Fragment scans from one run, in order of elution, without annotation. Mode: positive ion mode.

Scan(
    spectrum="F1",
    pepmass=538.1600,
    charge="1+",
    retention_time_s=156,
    productMz=[281.0440, 282.0170, 282.9865, 505.0974, 520.1494, 521.0920, 521.7849],
    rel=[8, 4, 12, 42, 20, 100, 7]
)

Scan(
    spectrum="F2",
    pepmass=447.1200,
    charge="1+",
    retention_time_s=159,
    productMz=[416.2964, 429.1387, 430.1759, 431.1232],
    rel=[5, 29, 11, 100]
)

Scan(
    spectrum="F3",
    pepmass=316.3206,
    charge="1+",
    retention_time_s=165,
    productMz=[106.1000, 256.1239, 270.1787, 273.0838, 274.1793, 298.1293, 299.0702, 306.9593, 310.1663, 316.3161],
    rel=[15, 13, 24, 14, 19, 97, 100, 16, 11, 71]
)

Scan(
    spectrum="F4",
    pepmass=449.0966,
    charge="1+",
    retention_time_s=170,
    productMz=[392.9982, 430.1931, 431.1871, 432.0912, 433.0962],
    rel=[8, 9, 24, 100, 16]
)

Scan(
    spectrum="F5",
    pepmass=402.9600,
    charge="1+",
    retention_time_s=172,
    productMz=[270.2348, 283.2893, 284.3034, 359.2489, 361.1106, 384.2532, 385.2102, 386.1705, 386.9048, 388.0021],
    rel=[15, 45, 19, 27, 14, 49, 100, 78, 14, 47]
)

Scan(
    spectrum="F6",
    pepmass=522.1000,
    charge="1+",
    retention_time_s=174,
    productMz=[184.0624, 462.1458, 477.2923, 478.2024, 503.3614, 504.2592, 505.1186, 506.1508, 512.7068, 513.5139],
    rel=[20, 9, 7, 10, 38, 100, 84, 7, 11, 13]
)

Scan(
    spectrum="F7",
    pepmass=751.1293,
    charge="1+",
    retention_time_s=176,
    productMz=[329.2412, 653.6923, 678.6419, 691.0521, 706.5806, 707.3743, 716.1841, 732.4219, 733.2576, 734.1712],
    rel=[4, 6, 6, 4, 8, 8, 100, 7, 24, 79]
)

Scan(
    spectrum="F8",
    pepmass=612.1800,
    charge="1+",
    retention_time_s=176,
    productMz=[149.0446, 221.0838, 239.0942, 285.0086, 287.0057, 299.0611, 355.0694, 356.0689, 357.0669, 595.1130],
    rel=[19, 31, 16, 31, 26, 21, 74, 37, 100, 21]
)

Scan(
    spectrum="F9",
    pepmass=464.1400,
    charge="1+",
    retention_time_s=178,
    productMz=[107.9808, 112.9894, 118.0938, 143.1726, 162.8014, 244.7714, 404.9398, 445.9939, 446.3374, 447.9310],
    rel=[13, 15, 12, 11, 13, 14, 100, 25, 16, 14]
)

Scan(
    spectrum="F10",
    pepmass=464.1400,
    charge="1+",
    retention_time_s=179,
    productMz=[404.1709, 418.0993, 420.2138, 422.1264, 429.1631, 442.5236, 446.1359, 447.1968, 455.0386, 455.7788],
    rel=[10, 7, 7, 6, 9, 6, 100, 87, 18, 7]
)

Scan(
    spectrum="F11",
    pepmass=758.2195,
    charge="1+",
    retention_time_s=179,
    productMz=[149.0442, 184.0730, 221.0836, 225.0424, 281.0503, 299.0608, 341.0170, 355.0677, 359.0287, 415.0362],
    rel=[32, 100, 15, 18, 44, 51, 16, 15, 42, 22]
)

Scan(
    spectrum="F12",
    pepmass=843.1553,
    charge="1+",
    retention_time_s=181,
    productMz=[411.0599, 412.0442, 808.1161],
    rel=[74, 100, 34]
)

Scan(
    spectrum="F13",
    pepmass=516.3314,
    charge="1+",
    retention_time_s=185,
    productMz=[102.1276, 409.7385],
    rel=[100, 4]
)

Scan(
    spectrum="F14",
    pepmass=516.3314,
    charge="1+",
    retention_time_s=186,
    productMz=[373.2876, 428.1084, 457.2159, 472.2791, 481.1841, 488.2460, 493.7382, 498.2876, 499.2795, 507.0931],
    rel=[18, 15, 12, 13, 33, 12, 11, 100, 91, 24]
)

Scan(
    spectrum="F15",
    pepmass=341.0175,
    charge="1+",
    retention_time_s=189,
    productMz=[267.2648, 281.2195, 285.1983, 305.2200, 322.1856, 323.1656, 324.0828, 325.0794, 326.0221, 332.2915],
    rel=[7, 8, 8, 9, 13, 100, 12, 15, 24, 8]
)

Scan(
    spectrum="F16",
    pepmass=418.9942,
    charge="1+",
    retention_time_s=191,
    productMz=[127.0455, 275.1303, 363.2804, 375.1610, 383.3408, 401.1884, 402.2193, 403.0763, 410.1964, 410.8276],
    rel=[6, 16, 47, 6, 6, 100, 87, 13, 9, 6]
)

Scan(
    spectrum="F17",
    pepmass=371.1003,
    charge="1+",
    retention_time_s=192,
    productMz=[91.0574, 268.9778, 285.0091, 299.0612, 355.0693],
    rel=[14, 8, 100, 5, 36]
)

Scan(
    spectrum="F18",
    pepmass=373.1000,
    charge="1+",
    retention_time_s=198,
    productMz=[91.0574, 111.0440, 187.0963, 268.9958, 270.9759, 285.0092, 286.0097, 287.0066, 301.0594, 357.0674],
    rel=[17, 5, 16, 7, 9, 24, 16, 100, 5, 48]
)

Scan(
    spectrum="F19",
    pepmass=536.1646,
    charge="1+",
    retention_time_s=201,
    productMz=[149.0446, 167.0551, 221.0841, 223.0632, 281.0507, 299.0612, 341.0169, 344.9759, 359.0278, 415.0356],
    rel=[44, 15, 10, 9, 62, 100, 7, 25, 16, 37]
)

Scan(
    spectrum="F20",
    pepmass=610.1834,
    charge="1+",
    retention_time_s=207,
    productMz=[149.0446, 221.0841, 239.0946, 281.0506, 285.0092, 299.0613, 355.0695, 400.9842, 415.0361, 418.9942],
    rel=[12, 26, 14, 12, 35, 22, 100, 9, 7, 7]
)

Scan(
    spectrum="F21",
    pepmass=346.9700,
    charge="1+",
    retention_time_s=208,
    productMz=[108.0441, 109.0473, 239.0810, 254.0447, 269.9778, 271.9569, 311.0410, 329.0507, 346.9739],
    rel=[100, 9, 8, 5, 11, 4, 12, 58, 4]
)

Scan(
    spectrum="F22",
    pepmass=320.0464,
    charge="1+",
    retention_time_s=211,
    productMz=[249.1627, 285.0267, 301.9724, 302.9932],
    rel=[4, 18, 38, 100]
)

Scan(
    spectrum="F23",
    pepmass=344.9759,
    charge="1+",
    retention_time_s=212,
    productMz=[269.9770, 285.0094, 286.0064, 288.2887, 309.0620, 317.0919, 326.0719, 327.0720, 327.2323, 344.9731],
    rel=[11, 9, 11, 18, 11, 23, 23, 100, 20, 54]
)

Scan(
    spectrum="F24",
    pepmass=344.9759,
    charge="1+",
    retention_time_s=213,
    productMz=[326.1878, 327.0976, 328.0600, 328.9229],
    rel=[12, 100, 7, 21]
)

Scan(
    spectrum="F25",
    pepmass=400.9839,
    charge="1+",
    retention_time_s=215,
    productMz=[201.0672, 255.1147, 299.1961, 300.1916, 311.0892, 329.1388, 382.4370, 383.2457, 386.0081, 392.8061],
    rel=[87, 19, 13, 32, 33, 100, 15, 67, 40, 12]
)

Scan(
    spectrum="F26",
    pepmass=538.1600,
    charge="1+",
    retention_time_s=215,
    productMz=[149.0445, 167.0551, 281.0506, 282.0512, 283.0477, 299.0611, 300.0616, 301.0583, 346.9732, 521.9172],
    rel=[77, 30, 51, 28, 60, 91, 45, 100, 49, 23]
)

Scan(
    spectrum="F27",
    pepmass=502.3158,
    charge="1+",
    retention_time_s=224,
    productMz=[102.1100, 128.9534, 133.0846, 144.9255, 166.9090, 225.9172, 377.9663, 397.4671, 406.9341],
    rel=[23, 100, 31, 31, 20, 22, 19, 18, 24]
)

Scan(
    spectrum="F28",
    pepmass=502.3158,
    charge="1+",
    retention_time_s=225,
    productMz=[281.1015, 350.9433, 361.3418, 365.9255, 415.3422, 416.9108, 466.2666, 484.1788, 485.3012, 493.5460],
    rel=[27, 7, 25, 7, 18, 13, 7, 67, 100, 30]
)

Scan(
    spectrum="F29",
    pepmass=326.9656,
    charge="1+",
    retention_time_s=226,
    productMz=[98.9842, 153.0698, 164.9204, 174.9920, 229.1015, 233.0361, 251.0462, 285.0092, 308.0614, 326.9609],
    rel=[89, 9, 4, 8, 4, 16, 5, 6, 7, 100]
)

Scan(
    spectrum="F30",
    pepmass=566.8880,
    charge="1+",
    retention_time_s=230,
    productMz=[184.0619, 430.9212, 481.9651, 505.2234, 509.1171, 522.3831, 538.6872, 548.3926, 549.3333, 558.1293],
    rel=[19, 100, 22, 18, 19, 16, 13, 35, 46, 25]
)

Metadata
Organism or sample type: Homo sapiens
MS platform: LTQ Orbitrap Velos
Preparation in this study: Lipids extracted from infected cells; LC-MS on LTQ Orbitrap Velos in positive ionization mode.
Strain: 2B4
Method: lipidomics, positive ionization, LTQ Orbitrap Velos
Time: 48 h post-infection
Material: cells
Treatment: mock infection
Dose: MOI 5
Dataset: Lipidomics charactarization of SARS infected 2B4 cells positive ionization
